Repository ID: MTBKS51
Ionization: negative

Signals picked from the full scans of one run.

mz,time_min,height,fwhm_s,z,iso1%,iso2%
1168.840,17.06,2.4e1,5,-,-,-
931.691,17.06,5.1e1,6,-,-,-
955.698,17.06,4.7e1,2,-,-,-
1240.901,17.06,4.5e1,4,-,-,-
1176.875,17.06,4.2e1,5,-,-,-
1095.806,17.06,3.5e1,5,-,-,-
136.895,17.06,3.2e1,6,-,-,-
1255.901,17.06,3.1e1,4,-,-,-
1282.920,17.06,3.0e1,7,-,-,-
1224.884,17.06,2.3e1,6,-,-,-
985.805,17.07,5.5e1,11,-,-,-
199.854,17.07,5.4e1,17,-,-,-
1057.782,17.07,4.1e1,7,-,-,-
1155.827,17.07,4.1e1,8,1,74,-
1281.942,17.07,2.8e1,6,-,-,-
1237.879,17.07,2.7e1,6,-,-,-
1068.801,17.07,2.5e1,3,-,-,-
1204.827,17.07,2.1e1,6,-,-,-
1127.841,17.08,5.1e1,4,-,-,-
144.928,17.08,4.7e1,19,-,-,-
986.788,17.08,3.6e1,6,-,-,-
1440.050,17.08,2.9e1,9,-,-,-
1002.787,17.08,2.7e1,4,-,-,-
1145.855,17.09,6.2e1,6,-,-,-
641.449,17.09,4.9e1,5,-,-,-
293.182,17.09,4.9e1,15,-,-,-
1138.834,17.09,4.5e1,4,-,-,-
1297.948,17.09,2.8e1,7,-,-,-
1050.802,17.11,5.4e1,6,-,-,-
923.710,17.11,5.0e1,9,-,-,-
1198.889,17.11,5.0e1,4,-,-,-
713.519,17.11,4.6e1,7,-,-,-
1144.845,17.11,3.9e1,6,-,-,-
1254.910,17.11,3.4e1,6,-,-,-
1210.872,17.11,2.8e1,4,-,-,-
831.621,17.12,5.0e1,5,-,-,-
1254.884,17.12,3.6e1,5,-,-,-
952.782,17.12,3.3e1,8,-,-,-
764.586,17.12,3.2e1,4,-,-,-
574.427,17.12,3.2e1,5,-,-,-
1097.787,17.12,3.0e1,4,-,-,-
945.695,17.12,2.4e1,5,-,-,-
1269.906,17.12,2.0e1,9,-,-,-
627.467,17.12,6.0e1,6,1,52,-
871.661,17.12,4.3e1,11,-,-,-
1338.004,17.12,4.0e1,4,1,91,-
395.268,17.12,3.4e1,5,-,-,-
114.940,17.12,3.0e1,20,-,-,-
201.862,17.12,2.7e1,26,-,-,-
932.680,17.12,2.4e1,4,-,-,-
679.434,17.12,2.0e1,4,-,-,-
889.697,17.13,6.2e1,7,-,-,-
923.721,17.13,4.7e1,5,-,-,-
1115.828,17.13,4.3e1,7,-,-,-
1206.815,17.13,3.2e1,4,-,-,-
1209.888,17.13,2.8e1,3,-,-,-
713.193,17.13,2.7e1,13,-,-,-
1187.846,17.13,1.5e1,4,-,-,-
951.761,17.14,5.5e1,5,-,-,-
763.574,17.14,5.3e1,8,-,-,-
1055.771,17.14,5.0e1,7,-,-,-
485.281,17.14,5.0e1,3,-,-,-
1154.855,17.14,3.1e1,3,-,-,-
933.698,17.14,2.8e1,7,-,-,-
1058.775,17.14,2.7e1,5,-,-,-
712.510,17.14,2.6e1,4,-,-,-
1131.856,17.15,5.9e1,3,-,-,-
1090.848,17.15,5.3e1,10,-,-,-
1239.911,17.15,5.2e1,7,-,-,-
1125.837,17.15,4.0e1,5,-,-,-
1184.826,17.15,2.8e1,3,-,-,-
863.665,17.15,2.4e1,3,-,-,-
1110.865,17.16,4.1e1,5,-,-,-
1159.856,17.16,3.9e1,4,-,-,-
996.798,17.17,4.7e1,13,-,-,-
641.440,17.17,4.6e1,6,-,-,-
931.696,17.17,4.6e1,4,-,-,-
1281.922,17.17,3.0e1,4,-,-,-
808.638,17.17,2.2e1,4,-,-,-
806.631,17.17,6.0e1,7,-,-,-
883.694,17.17,5.6e1,3,-,-,-
1056.762,17.17,5.0e1,7,-,-,-
1138.862,17.17,4.9e1,5,-,-,-
874.670,17.17,4.5e1,10,-,-,-
293.186,17.17,4.3e1,10,-,-,-
144.924,17.17,4.2e1,6,-,-,-
943.728,17.17,3.8e1,3,-,-,-
924.718,17.17,3.2e1,5,-,-,-
787.543,17.18,6.1e1,4,-,-,-
1129.854,17.18,4.1e1,8,-,-,-
996.774,17.18,3.8e1,4,-,-,-
1227.871,17.18,3.8e1,3,-,-,-
1353.008,17.18,3.4e1,5,-,-,-
1338.983,17.18,3.0e1,4,-,-,-
983.794,17.19,5.0e1,5,-,-,-
1157.841,17.19,3.8e1,3,-,-,-
1295.911,17.19,2.5e1,5,-,-,-
468.350,17.19,2.4e1,6,-,-,-
222.846,17.19,2.1e1,6,-,-,-
967.803,17.20,6.3e1,9,-,-,-
